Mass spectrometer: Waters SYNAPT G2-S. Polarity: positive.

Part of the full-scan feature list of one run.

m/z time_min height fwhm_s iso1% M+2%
139.087 1.20 7.8e2 10 - -
229.067 1.20 6.3e2 7 - -
149.014 1.20 5.6e2 10 - -
197.129 1.20 5.5e2 11 - -
230.061 1.20 5.0e2 4 - -
198.075 1.21 5.9e3 4 - -
209.128 1.21 5.1e3 4 - -
313.151 1.21 3.2e3 4 - -
228.086 1.21 2.4e3 4 - -
147.046 1.21 2.3e3 4 - -
137.060 1.21 2.2e3 4 - -
158.118 1.21 2.0e3 7 - -
294.155 1.21 1.5e3 17 - -
205.053 1.21 1.4e3 6 - -
253.082 1.21 1.3e3 3 - -
347.156 1.21 1.2e3 6 - -
483.121 1.21 1.2e3 4 - -
198.089 1.21 1.1e3 5 - -
492.255 1.21 1.1e3 4 - -
288.101 1.21 9.7e2 8 - -
202.119 1.21 9.7e2 6 - -
152.057 1.21 9.4e2 4 - -
284.125 1.21 7.6e2 5 - -
302.134 1.21 5.8e2 10 - -
318.039 1.21 5.3e2 6 - -
163.039 1.21 4.6e2 17 - -
264.090 1.21 4.6e2 11 - -
234.116 1.21 3.9e2 9 - -
240.086 1.23 1.9e3 4 - -
218.103 1.23 1.7e3 5 - -
116.976 1.23 9.6e2 13 - -
501.231 1.23 7.8e2 8 - -
145.031 1.23 7.3e2 12 - -
283.089 1.23 6.4e2 7 - -
179.068 1.23 5.5e2 6 - -
158.003 1.23 4.5e2 17 - -
106.992 1.23 4.2e2 9 - -
230.113 1.25 5.0e3 4 - -
301.139 1.25 5.0e3 6 - -
265.085 1.25 4.4e3 5 - -
343.161 1.25 4.3e3 4 - -
237.124 1.25 3.5e3 6 - -
151.087 1.25 2.9e3 5 - -
214.107 1.25 1.8e3 3 - -
272.109 1.25 1.3e3 11 - -
191.081 1.25 1.2e3 8 - -
137.046 1.25 1.1e3 5 - -
171.077 1.25 1.0e3 6 - -
270.096 1.25 1.0e3 8 - -
339.119 1.25 9.6e2 5 - -
102.013 1.25 9.2e2 33 - -
219.112 1.25 7.6e2 4 - -
294.106 1.25 7.6e2 6 - -
192.033 1.27 8.5e3 4 - -
122.026 1.27 7.2e3 4 - -
128.071 1.27 6.7e3 4 - -
175.087 1.27 6.0e3 4 18 -
173.092 1.27 5.6e3 3 - -
127.087 1.27 4.6e3 4 - -
289.049 1.27 4.4e3 6 - -
232.129 1.27 4.2e3 5 - -
240.036 1.27 4.1e3 5 - -
212.103 1.27 3.6e3 4 - -
259.136 1.27 2.3e3 7 - -
184.108 1.27 2.3e3 6 - -
159.065 1.27 1.9e3 4 - -
277.087 1.27 1.6e3 6 - -
110.060 1.27 1.2e3 4 - -
341.048 1.27 1.0e3 9 - -
119.017 1.27 9.4e2 10 - -
111.043 1.27 5.7e2 10 - -
255.105 1.27 5.2e2 6 - -
332.090 1.27 5.1e2 6 - -
333.112 1.28 8.3e3 4 22 -
260.149 1.28 3.5e3 4 - -
438.197 1.28 3.2e3 5 - -
265.154 1.28 2.5e3 4 - -
262.018 1.28 2.1e3 5 - -
166.097 1.28 1.4e3 4 - -
149.072 1.28 1.3e3 3 - -
186.021 1.28 1.1e3 3 - -
130.009 1.28 7.8e2 16 - -
204.066 1.28 7.2e2 6 - -
320.145 1.28 6.0e2 4 - -
469.108 1.28 4.2e2 6 - -
162.022 1.30 6.2e3 5 - -
152.033 1.30 3.1e3 4 - -
168.066 1.30 2.7e3 4 - -
414.197 1.30 2.5e3 9 - -
478.227 1.30 2.5e3 3 - -
456.207 1.30 1.7e3 8 - -
185.129 1.30 1.2e3 6 - -
114.055 1.30 1.1e3 14 - -
354.080 1.30 1.0e3 10 - -
156.078 1.30 7.8e2 6 - -
226.069 1.32 6.6e3 4 - -
307.064 1.32 5.4e3 3 - -
326.072 1.32 5.3e3 3 - -
339.069 1.32 1.8e3 3 - -
167.118 1.32 1.7e3 3 - -
311.135 1.32 1.6e3 5 - -
384.188 1.32 9.1e2 10 - -
134.060 1.33 8.6e3 4 - -
198.076 1.33 8.3e3 5 - -
289.050 1.33 7.0e3 4 - -
180.066 1.33 5.6e3 4 - -
195.077 1.33 4.9e3 5 - -
271.039 1.33 4.6e3 4 - -
316.139 1.33 2.7e3 3 - -
228.086 1.33 2.4e3 6 - -
289.089 1.33 2.3e3 3 - -
160.097 1.33 2.3e3 6 - -
241.082 1.33 1.7e3 5 - -
244.129 1.33 1.5e3 5 - -
357.178 1.33 1.2e3 8 - -
269.112 1.33 1.1e3 4 - -
160.076 1.35 6.2e3 5 - -
296.160 1.35 5.6e3 6 - -
399.125 1.35 4.5e3 7 - -
265.085 1.35 4.3e3 4 - -
272.124 1.35 4.3e3 4 - -
233.113 1.35 4.1e3 5 - -
322.106 1.35 3.1e3 4 - -
187.108 1.35 2.9e3 4 - -
449.118 1.35 2.7e3 4 - -
145.049 1.35 2.1e3 5 - -
147.045 1.35 2.0e3 6 - -
327.165 1.35 1.9e3 11 - -
206.093 1.35 1.1e3 7 - -
383.152 1.35 7.6e2 7 - -
283.128 1.38 7.1e3 6 15 -
584.268 1.38 6.6e3 5 - -
217.119 1.38 6.1e3 5 - -
251.102 1.38 5.2e3 7 - -
167.081 1.38 4.5e3 6 - -
180.088 1.38 4.3e3 5 - -
286.176 1.38 3.6e3 6 - -
185.093 1.38 2.6e3 8 - -
217.191 1.38 2.4e3 8 - -
171.113 1.38 2.4e3 7 - -
270.097 1.38 2.4e3 9 - -
130.086 1.38 2.4e3 6 - -
129.103 1.38 2.0e3 9 - -
109.029 1.38 1.6e3 8 - -
123.055 1.38 1.5e3 5 - -
353.133 1.38 1.4e3 10 - -
177.055 1.38 1.3e3 5 - -
165.066 1.38 1.1e3 13 - -
253.118 1.38 8.9e2 11 - -
422.200 1.38 8.6e2 8 - -
136.062 1.40 7.9e3 6 - -
198.113 1.40 4.4e3 6 - -
167.071 1.40 3.9e3 7 - -
174.091 1.40 3.6e3 6 - -
310.176 1.40 3.3e3 8 - -
216.087 1.40 2.6e3 5 - -
278.069 1.40 2.2e3 6 - -
125.071 1.40 2.0e3 6 - -
241.118 1.40 1.6e3 24 - -
231.081 1.40 1.4e3 8 - -
169.061 1.40 1.2e3 6 - -
229.066 1.40 1.1e3 5 - -
177.066 1.40 9.3e2 6 - -
240.135 1.40 7.9e2 8 - -
196.097 1.41 7.8e3 4 - -
255.145 1.41 7.6e3 4 - -
268.166 1.41 5.9e3 6 - -
136.040 1.41 5.5e3 6 - -
230.102 1.41 5.1e3 3 - -
272.112 1.41 3.9e3 5 - -
257.113 1.41 3.6e3 4 - -
243.044 1.41 3.2e3 6 - -
198.124 1.41 3.2e3 9 - -
301.085 1.41 2.8e3 7 - -
236.066 1.41 2.5e3 8 - -
286.139 1.41 1.3e3 6 - -
258.096 1.41 1.2e3 6 - -
179.081 1.41 1.0e3 12 - -
194.067 1.43 7.9e3 3 - -
150.058 1.43 7.5e3 4 - -
163.087 1.43 7.3e3 3 - -
118.087 1.43 7.3e3 4 - -
212.091 1.43 7.2e3 5 - -
553.262 1.43 5.8e3 4 - -
211.108 1.43 5.0e3 8 - -
122.060 1.43 4.3e3 5 - -
213.088 1.43 3.5e3 4 - -
215.139 1.43 2.9e3 11 - -
327.157 1.43 2.7e3 3 - -
336.117 1.43 2.2e3 7 - -
269.115 1.43 1.5e3 5 - -
190.052 1.43 1.3e3 5 - -
311.074 1.45 8.6e3 4 - -
160.042 1.45 7.9e3 3 - -
189.123 1.45 7.6e3 4 - -
343.096 1.45 4.7e3 6 - -
182.081 1.45 4.1e3 10 - -
180.102 1.45 4.1e3 10 - -
328.187 1.45 3.4e3 8 - -
333.117 1.45 2.7e3 3 - -
